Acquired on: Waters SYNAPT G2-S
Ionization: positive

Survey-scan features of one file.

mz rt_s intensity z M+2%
580.318 914 3.5e3 2 -
689.038 914 3.3e3 - -
746.121 914 2.4e3 - -
748.207 914 2.3e3 - -
814.684 914 2.0e3 - -
476.277 914 1.5e3 - -
298.187 919 8.6e3 - -
172.109 919 7.3e3 - -
363.116 919 3.5e3 - -
508.759 919 2.8e3 2 -
624.285 919 2.7e3 - -
133.098 919 2.7e3 - -
297.144 919 1.9e3 - -
246.181 919 1.6e3 - -
115.087 919 1.6e3 - -
104.108 919 1.4e3 - -
309.166 923 7.7e3 - -
225.124 923 5.3e3 - -
360.185 923 5.2e3 - -
291.155 923 3.7e3 - -
273.144 923 3.4e3 - -
331.148 923 2.7e3 - -
828.300 923 2.4e3 - -
205.156 923 2.0e3 - -
128.071 923 1.6e3 - -
130.087 923 1.1e3 - -
246.134 923 1.1e3 - -
442.130 927 3.4e3 - -
296.066 927 2.0e3 - -
116.071 931 8.8e3 - -
619.254 931 2.1e3 - -
296.171 931 7.6e2 - -
761.589 931 6.2e2 - -
158.129 935 9.1e3 1 -
158.093 935 3.5e3 - -
551.300 935 1.7e3 2 -
415.036 940 4.2e3 - -
839.652 940 2.3e3 1 -
283.049 940 1.8e3 - -
799.619 940 1.8e3 1 -
268.978 940 1.5e3 - -
442.134 940 1.5e3 - -
613.152 940 1.5e3 - -
400.984 940 1.2e3 - -
792.705 940 1.2e3 1 -
489.055 940 1.2e3 1 -
505.103 940 1.2e3 - -
327.966 940 8.1e2 - -
806.708 940 8.0e2 - -
780.694 940 7.8e2 - -
267.999 940 6.2e2 - -
475.005 940 5.9e2 - -
283.261 940 5.6e2 - -
441.322 940 5.0e2 - -
827.651 943 4.7e3 1 -
813.633 943 4.0e3 1 -
503.107 943 3.6e3 - -
282.052 943 3.5e3 - -
357.068 943 3.5e3 1 -
787.617 943 3.2e3 1 -
775.619 943 2.7e3 1 -
221.085 943 2.0e3 - -
839.638 943 1.7e3 - -
761.606 943 1.2e3 - -
487.504 943 8.7e2 - -
192.981 943 8.7e2 - -
241.107 943 8.4e2 - -
801.635 948 4.3e3 1 -
794.718 948 3.6e3 1 -
820.734 948 2.6e3 - -
768.708 948 2.2e3 1 -
806.723 948 2.0e3 - -
787.631 948 1.4e3 - -
780.708 948 1.3e3 1 -
766.688 948 1.1e3 - -
445.120 948 9.7e2 - -
547.473 948 9.6e2 - -
521.450 948 9.5e2 - -
640.584 948 9.5e2 - -
599.502 948 8.0e2 - -
371.065 948 7.3e2 - -
818.727 948 7.2e2 - -
773.657 948 5.8e2 - -
120.983 948 5.5e2 - -
787.667 948 5.3e2 - -
192.888 948 4.1e2 - -
803.650 952 7.8e3 1 28
789.632 952 5.3e3 1 28
523.470 952 4.4e3 1 -
834.752 952 4.0e3 1 -
782.721 952 3.2e3 1 -
821.742 952 2.5e3 - -
801.627 952 2.5e3 - -
846.749 952 1.7e3 1 -
535.472 952 1.6e3 - -
509.455 952 1.5e3 - -
416.036 952 1.4e3 - -
768.693 952 1.1e3 - -
495.441 952 1.0e3 - -
561.488 952 5.8e2 - -
